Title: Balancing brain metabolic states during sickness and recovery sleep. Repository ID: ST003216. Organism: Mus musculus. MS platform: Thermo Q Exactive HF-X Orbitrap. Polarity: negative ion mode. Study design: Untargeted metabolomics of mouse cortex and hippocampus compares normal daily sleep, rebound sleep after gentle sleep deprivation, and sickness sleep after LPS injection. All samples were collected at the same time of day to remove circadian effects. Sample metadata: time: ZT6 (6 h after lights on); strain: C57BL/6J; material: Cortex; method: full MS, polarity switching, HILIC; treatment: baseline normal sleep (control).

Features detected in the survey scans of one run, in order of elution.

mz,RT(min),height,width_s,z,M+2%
500.8229,15.86,6.1e5,9,-,-
570.7947,15.86,6.1e5,5,-,-
559.8038,15.86,5.9e5,6,-,-
478.8407,15.86,5.7e5,8,-,-
328.8843,15.86,5.2e5,6,-,-
471.8214,15.86,5.1e5,7,-,-
702.7412,15.86,5.1e5,6,-,-
359.8717,15.86,5.1e5,8,-,-
544.8128,15.86,5.0e5,8,-,-
566.7947,15.86,5.0e5,9,-,-
342.8952,15.86,4.7e5,18,-,-
581.7855,15.86,4.4e5,7,-,-
603.7677,15.86,4.3e5,6,-,-
412.8540,15.86,4.2e5,7,-,-
339.8753,15.86,3.9e5,7,-,-
691.7496,15.86,3.5e5,5,-,-
592.7768,15.86,3.5e5,6,-,-
350.8662,15.86,3.4e5,7,-,-
258.9129,15.88,4.5e6,16,-,-
335.8757,15.88,1.0e6,12,-,-
456.8307,15.88,9.2e5,8,-,-
403.8484,15.88,8.0e5,8,-,-
414.8396,15.88,7.9e5,7,-,-
478.8125,15.88,7.4e5,9,-,-
535.7946,15.88,6.5e5,6,-,-
291.8989,15.88,6.3e5,10,-,-
482.8125,15.88,5.1e5,7,-,-
546.7859,15.88,4.8e5,7,-,-
524.8035,15.88,4.7e5,7,-,-
588.7772,15.88,4.6e5,7,-,-
324.8847,15.90,2.3e6,16,-,-
364.8771,15.90,2.1e6,16,-,-
298.9054,15.90,1.6e6,17,-,-
346.8666,15.90,1.4e6,12,-,-
388.8579,15.90,1.3e6,14,-,-
467.8216,15.90,9.3e5,8,-,-
96.9882,15.90,9.2e5,6,-,-
531.7947,15.90,7.6e5,9,-,-
599.7681,15.90,4.5e5,8,-,-
610.7589,15.90,3.8e5,7,-,-
663.7410,15.90,3.5e5,6,-,-
551.7913,15.90,3.5e5,9,-,-
234.9171,15.90,3.0e5,14,-,-
399.8487,15.92,1.9e6,12,1,-
419.8451,15.92,1.4e6,11,-,-
525.8094,15.92,1.1e6,10,-,-
366.8628,15.92,6.2e5,14,-,-
520.8039,15.92,5.6e5,11,-,-
604.7738,15.92,3.9e5,11,-,-
377.8668,15.92,3.3e5,11,-,-
573.7862,15.92,3.3e5,10,-,-
236.9310,15.94,2.3e6,19,-,-
140.9780,15.94,1.7e6,6,-,-
472.8271,15.94,1.2e6,12,-,-
116.9284,15.94,8.6e5,217,-,-
584.7772,15.94,6.5e5,9,-,-
194.9057,15.94,4.4e5,15,-,-
642.7791,15.94,4.2e5,12,-,-
657.7555,15.94,4.1e5,7,-,-
101.0607,15.96,3.9e6,11,-,-
373.8671,15.96,2.8e6,11,-,-
393.8634,15.96,2.7e6,11,1,-
426.8492,15.96,2.5e6,11,1,-
430.8489,15.96,2.0e6,15,-,-
479.8315,15.96,1.9e6,9,-,-
340.8812,15.96,1.9e6,11,1,-
452.8310,15.96,1.7e6,12,-,-
470.8415,15.96,1.5e6,14,-,-
558.7955,15.96,1.3e6,10,-,-
536.8135,15.96,1.2e6,12,-,-
585.7961,15.96,1.2e6,9,-,-
664.7604,15.96,1.1e6,9,-,-
638.7786,15.96,1.0e6,8,-,-
611.7779,15.96,8.3e5,10,-,-
521.8229,15.96,8.2e5,10,-,-
605.7925,15.96,6.9e5,8,-,-
287.8992,15.96,6.5e5,12,-,-
532.8137,15.96,5.8e5,8,-,-
600.7870,15.96,4.8e5,10,-,-
690.7420,15.96,4.7e5,9,-,-
637.7595,15.96,4.2e5,11,-,-
401.8705,15.96,3.3e5,10,1,-
627.7878,15.96,3.3e5,10,-,-
404.8698,15.96,3.0e5,15,-,-
302.8899,15.96,3.0e5,17,-,-
764.7394,15.96,2.9e5,7,-,-
706.7511,15.96,2.8e5,8,-,-
268.9243,15.98,3.5e6,12,-,-
143.1076,15.98,3.4e6,21,-,-
218.9205,15.98,3.0e6,21,-,-
367.8818,15.98,2.6e6,9,1,-
446.8456,15.98,2.2e6,9,-,-
440.8603,15.98,2.0e6,10,1,-
505.8130,15.98,1.5e6,11,-,-
320.8851,15.98,1.2e6,12,-,-
631.7743,15.98,8.6e5,9,-,-
552.8102,15.98,8.4e5,10,-,-
280.9208,15.98,7.5e5,20,-,-
717.7426,15.98,5.6e5,9,-,-
578.7919,15.98,5.2e5,9,-,-
579.8109,15.98,5.2e5,8,-,-
546.8249,15.98,4.9e5,10,-,-
124.0014,15.98,4.4e5,14,-,-
770.7250,15.98,4.3e5,9,-,-
684.7565,15.98,4.2e5,8,-,-
453.8501,15.98,3.2e5,9,-,-
743.7247,15.98,3.1e5,9,-,-
718.7618,15.98,3.1e5,8,-,-
797.7257,15.98,2.9e5,6,-,-
401.3693,15.98,2.9e5,6,-,-
128.0352,15.99,4.7e6,19,-,-
347.8856,15.99,3.0e6,9,1,-
96.9882,15.99,2.0e6,10,-,-
80.0117,15.99,1.8e6,14,-,-
206.9498,15.99,1.3e6,12,-,-
506.8320,15.99,1.2e6,10,-,-
272.9216,15.99,6.8e5,12,-,-
499.8279,15.99,6.8e5,10,-,-
691.7610,15.99,5.9e5,9,-,-
711.7571,15.99,4.3e5,8,-,-
744.7436,15.99,3.8e5,8,-,-
184.9678,16.01,3.5e6,12,-,-
140.9780,16.01,2.2e6,8,-,-
612.7968,16.01,1.0e6,9,-,-
312.9141,16.01,6.8e5,11,-,-
559.8143,16.01,4.9e5,9,-,-
665.7794,16.01,4.5e5,8,-,-
632.7930,16.01,3.9e5,7,-,-
314.8998,16.01,3.4e5,10,-,-
824.7267,16.01,3.2e5,10,-,-
171.1390,16.03,1.7e6,11,-,-
145.9834,16.03,5.8e5,11,-,-
145.9787,16.03,3.1e5,15,-,-
639.7613,16.03,3.0e5,6,-,-
646.7629,16.03,2.9e5,11,-,-
160.9493,16.05,1.2e6,5,-,-
408.8548,16.05,7.7e5,8,-,-
375.8689,16.05,6.2e5,7,-,-
593.7834,16.05,3.8e5,6,-,-
619.7652,16.05,2.8e5,8,-,-
401.8505,16.07,9.5e5,6,-,-
434.8363,16.07,8.2e5,8,-,-
487.8187,16.07,7.6e5,7,-,-
355.8727,16.07,7.5e5,8,-,-
381.8543,16.07,6.7e5,8,-,-
454.8326,16.07,5.8e5,7,-,-
460.8181,16.07,5.7e5,6,-,-
513.8002,16.07,4.8e5,6,-,-
533.7965,16.07,4.1e5,6,-,-
480.8143,16.07,4.1e5,7,-,-
427.8319,16.07,3.5e5,6,-,-
566.7823,16.07,3.4e5,9,-,-
529.8097,16.07,3.3e5,5,-,-
101.0607,16.09,3.8e6,5,-,-
350.8701,16.09,1.8e6,7,-,-
416.8418,16.09,1.7e6,6,-,-
446.8232,16.09,7.4e5,6,-,-
442.8233,16.09,5.7e5,5,-,-
495.8056,16.09,5.2e5,5,-,-
486.8156,16.09,5.1e5,7,-,-
407.8358,16.09,4.9e5,7,-,-
409.8374,16.09,4.8e5,5,-,-
552.7879,16.09,4.7e5,6,-,-
396.8448,16.09,4.6e5,6,-,-
574.7694,16.09,4.2e5,5,-,-
522.8060,16.09,3.9e5,7,-,-
468.8050,16.09,3.8e5,5,-,-
354.8538,16.09,2.9e5,5,-,-
244.9056,16.11,3.1e6,7,-,-
310.8775,16.11,2.1e6,8,-,-
380.8513,16.11,7.0e5,7,-,-
340.8586,16.11,5.9e5,7,-,-
472.8084,16.11,3.5e5,6,-,-
156.9516,16.11,3.5e5,6,-,-
415.8228,16.11,3.2e5,5,-,-
314.8795,16.11,3.1e5,8,-,-
178.9339,16.13,1.8e6,7,-,-
274.8871,16.13,1.4e6,7,-,-
432.8157,16.13,9.3e5,6,-,-
366.8439,16.13,9.0e5,7,-,-
462.7973,16.13,4.1e5,5,-,-
204.9132,16.15,4.5e6,5,1,8
87.0451,16.15,3.4e6,36,-,-
182.9312,16.15,2.9e6,7,-,-
326.8515,16.15,1.6e6,6,-,-
234.8945,16.15,1.5e6,9,-,-
382.8179,16.15,8.4e5,6,-,-
448.7897,16.15,7.4e5,5,-,-
396.8251,16.15,6.2e5,6,-,-
356.8327,16.15,5.1e5,6,-,-
478.7709,16.15,4.5e5,6,-,-
252.9051,16.15,3.9e5,8,-,-
296.8948,16.15,3.8e5,8,-,-
262.8778,16.15,3.4e5,6,-,-
488.7822,16.15,3.1e5,5,-,-
504.7564,16.15,2.9e5,5,-,-
140.9396,16.15,2.8e5,11,-,-
138.9414,16.16,4.6e6,9,-,-
121.0294,16.16,4.3e6,17,-,-
260.8796,16.16,2.5e6,6,-,-
73.0294,16.16,2.1e6,15,-,-
342.8253,16.16,1.5e6,6,-,-
290.8609,16.16,1.1e6,8,-,-
200.9419,16.16,8.3e5,9,-,-
464.7636,16.16,6.0e5,5,-,-
412.7992,16.16,3.9e5,7,-,-
334.8507,16.16,3.1e5,7,-,-
161.9574,16.16,3.0e5,9,-,-
304.8695,16.16,2.9e5,6,-,-
344.8235,16.16,2.8e5,6,-,-
101.0607,16.18,4.1e6,6,-,-
138.0196,16.18,3.8e6,18,-,-
198.9052,16.18,3.7e6,3,-,-
398.7917,16.18,7.4e5,7,-,-
480.7375,16.18,6.1e5,6,-,-
372.8065,16.18,6.0e5,7,-,-
278.8516,16.18,5.6e5,9,-,-
494.7449,16.18,3.4e5,6,-,-
238.8592,16.20,3.1e6,5,-,-
276.8535,16.20,2.6e6,8,-,-
358.7993,16.20,1.9e6,9,-,-
84.0090,16.20,1.7e6,5,1,-
414.7657,16.20,1.0e6,10,-,-
320.8433,16.20,6.5e5,9,-,-
360.7974,16.20,5.6e5,8,-,-
194.9079,16.20,5.3e5,8,-,-
428.7728,16.20,4.1e5,8,-,-
420.7997,16.20,3.3e5,7,-,-
219.1753,16.22,3.8e6,35,-,-
78.9590,16.22,2.8e6,11,-,-
171.1390,16.22,1.6e6,8,-,-
93.0012,16.22,1.0e6,5,-,-
496.7115,16.22,8.5e5,10,-,-
498.7094,16.22,3.8e5,8,-,-
510.7185,16.22,3.8e5,7,-,-
416.7638,16.22,3.7e5,9,-,-
101.0607,16.24,4.4e6,8,-,-
129.0920,16.24,2.4e6,17,-,-
96.9695,16.24,2.1e6,25,-,-
141.9735,16.24,8.3e5,15,-,-
119.0015,16.24,6.9e5,15,-,-
174.9524,16.24,5.5e5,23,-,-
183.9652,16.24,4.8e5,15,-,-
160.9458,16.24,3.1e5,11,-,-
177.9312,16.26,9.4e5,14,-,-
268.8789,16.26,2.8e5,21,-,-
260.9055,16.28,2.7e6,14,1,16
298.8613,16.28,1.2e6,12,-,-
156.9135,16.28,9.7e5,14,-,-
74.9678,16.28,6.0e5,15,-,-
398.8176,16.28,5.0e5,12,-,-
536.7299,16.28,3.8e5,12,-,-
240.8573,16.28,3.6e5,12,-,-
412.8250,16.28,3.0e5,19,-,-
138.0195,16.30,3.7e6,6,-,-
336.8174,16.30,3.2e6,12,1,28
216.9157,16.30,1.3e6,14,-,-
254.8716,16.30,5.3e5,12,-,-
210.8818,16.30,3.9e5,12,-,-
172.9259,16.30,3.9e5,12,-,-
438.7714,16.30,3.7e5,12,-,-
93.0345,16.31,4.3e6,7,-,-
374.7731,16.31,4.1e6,12,1,33
250.8683,16.31,2.9e6,21,-,-
78.9590,16.31,2.8e6,14,-,-
84.0090,16.31,1.7e6,12,-,-
512.6852,16.31,1.7e6,14,-,-
306.8348,16.31,1.6e6,20,-,-
294.8255,16.31,1.6e6,12,-,-
312.8687,16.31,1.4e6,23,-,-
350.8246,16.31,1.1e6,20,-,-
436.7735,16.31,1.1e6,14,-,-
474.7294,16.31,6.2e5,12,-,-
612.6421,16.31,5.4e5,11,-,-
568.6524,16.31,4.2e5,11,-,-
476.7273,16.31,3.0e5,11,-,-
614.6402,16.31,3.0e5,9,-,-
143.1076,16.33,3.4e6,11,-,-
430.7395,16.33,2.0e6,14,-,-
432.7375,16.33,7.8e5,14,-,-
514.6833,16.33,7.1e5,14,-,-
252.8665,16.33,4.5e5,23,-,-
450.7810,16.33,4.3e5,18,-,-
650.5980,16.33,4.2e5,11,-,-
390.7786,16.33,4.0e5,18,-,-
528.6905,16.33,3.2e5,15,-,-
652.5965,16.33,3.2e5,11,-,-
93.0012,16.35,1.0e6,17,-,-
444.7469,16.35,7.0e5,17,-,-
488.7369,16.35,4.5e5,17,-,-
664.6052,16.35,2.9e5,11,-,-
626.6491,16.37,3.3e5,15,1,63
78.9588,16.39,2.4e6,7,-,-
388.7805,16.39,1.3e6,18,-,-
526.6927,16.39,7.5e5,14,-,-
564.6487,16.39,5.1e5,15,-,-
566.6466,16.39,2.8e5,14,-,-
129.0920,16.41,2.4e6,8,-,-
112.0515,16.43,1.5e6,24,1,-
308.8329,16.43,3.9e5,20,-,-
128.0352,16.45,4.6e6,9,-,-
502.7442,16.45,1.0e6,9,1,25
540.7001,16.45,6.1e5,8,1,31
464.7399,16.45,3.9e5,7,-,-
640.6569,16.45,3.0e5,9,-,-
483.7662,16.46,3.6e5,8,1,-
93.0345,16.48,4.1e6,6,-,-
143.1076,16.48,3.0e6,6,-,-
464.7880,16.48,2.0e6,9,1,15
102.0559,16.48,5.6e5,324,-,-
716.6647,16.48,4.4e5,7,-,-
372.8064,16.48,3.3e5,9,-,-
640.7528,16.50,7.1e5,8,-,-
290.8608,16.50,6.6e5,10,-,-
486.7701,16.50,4.9e5,7,-,-
678.7088,16.50,4.8e5,8,-,-
700.6911,16.50,3.5e5,6,-,-
456.8015,16.50,3.4e5,6,1,-
475.7790,16.50,3.3e5,5,-,-
426.8321,16.52,2.0e6,10,-,-
89.0243,16.52,1.1e6,9,-,-
448.8142,16.52,8.1e5,9,-,-
662.7350,16.52,2.9e5,7,-,-
196.9385,16.54,2.6e6,6,-,-
94.9902,16.54,2.4e6,11,-,-
73.0294,16.54,2.2e6,17,-,-
602.7967,16.54,1.1e6,10,1,10
121.0293,16.56,4.3e6,10,-,-
87.0450,16.56,3.2e6,5,-,-
78.9590,16.56,3.0e6,5,-,-
234.8943,16.56,6.3e5,16,-,-
388.8764,16.58,2.1e6,21,-,-
410.8583,16.58,1.1e6,16,-,-
174.9521,16.58,1.0e6,18,-,-
624.7787,16.58,4.3e5,9,-,-
432.8405,16.58,2.8e5,14,-,-
93.0345,16.60,4.3e6,7,-,-
143.1076,16.60,3.3e6,7,-,-
564.8405,16.60,1.8e6,28,1,6
93.0012,16.60,1.1e6,8,-,-
586.8226,16.60,8.9e5,23,-,-
112.0515,16.62,1.6e6,6,-,-
191.0197,16.62,5.1e5,154,-,-
94.9805,16.63,4.6e6,7,-,-
129.0920,16.63,2.5e6,14,-,-
73.0294,16.63,2.4e6,8,-,-
171.1390,16.63,1.8e6,5,-,-
174.9369,16.63,7.8e5,10,-,-
101.0607,16.65,4.2e6,23,-,-
196.9385,16.65,3.5e6,7,-,-
78.9590,16.65,3.4e6,7,-,-
143.1076,16.65,3.3e6,9,-,-
176.9606,16.65,1.5e6,15,-,-
89.0243,16.65,1.2e6,11,-,-
740.8055,16.65,4.0e5,28,-,-
121.0294,16.67,4.5e6,8,-,-
87.0451,16.67,3.4e6,11,-,-
96.9695,16.67,2.1e6,16,-,-
84.0090,16.67,1.7e6,10,-,-
112.0515,16.67,1.7e6,11,-,-
134.0471,16.67,1.2e6,63,1,-
196.9385,16.71,3.3e6,7,-,-
174.9528,16.71,8.7e5,9,-,-
394.8843,16.73,4.1e5,38,-,-
174.9636,16.73,3.1e5,10,-,-
570.8484,16.75,3.4e5,51,-,-
73.0294,16.78,2.1e6,7,-,-
174.9363,16.78,4.5e5,7,-,-
87.0450,16.80,3.4e6,8,-,-
143.1076,16.80,3.4e6,20,-,-
372.9023,16.80,2.6e6,137,-,-
94.9903,16.80,2.5e6,14,-,-
548.8665,16.80,2.2e6,148,-,-
89.0243,16.80,1.2e6,21,1,-
93.0012,16.80,1.0e6,18,-,-
174.9762,16.80,7.4e5,8,-,-
256.8713,16.80,3.4e5,150,-,-
138.0195,16.82,3.9e6,8,-,-
78.9590,16.82,3.5e6,8,-,-
96.9695,16.82,1.9e6,6,-,-
171.1390,16.82,1.7e6,15,-,-
129.0920,16.84,2.5e6,9,-,-
84.0090,16.86,1.6e6,34,-,-
174.9491,16.86,3.7e5,9,-,-
156.9423,16.86,3.2e5,16,-,-
96.9695,16.88,2.0e6,15,-,-
174.9521,16.88,1.1e6,29,-,-
214.9365,16.88,1.1e6,21,1,-
101.0607,16.90,4.5e6,20,-,-
138.0195,16.90,4.1e6,19,-,-
174.9379,16.90,8.7e5,17,-,-
73.0294,16.92,2.3e6,8,-,-
171.1390,16.92,1.7e6,18,-,-
94.9902,16.93,2.6e6,6,-,-
112.0515,16.93,1.7e6,6,-,-
272.9240,16.93,8.6e5,149,-,-
350.9075,16.93,2.9e5,25,-,-
78.9590,16.95,3.5e6,5,-,-
275.8818,16.95,7.6e5,151,-,-
724.8329,16.97,4.2e5,96,-,-
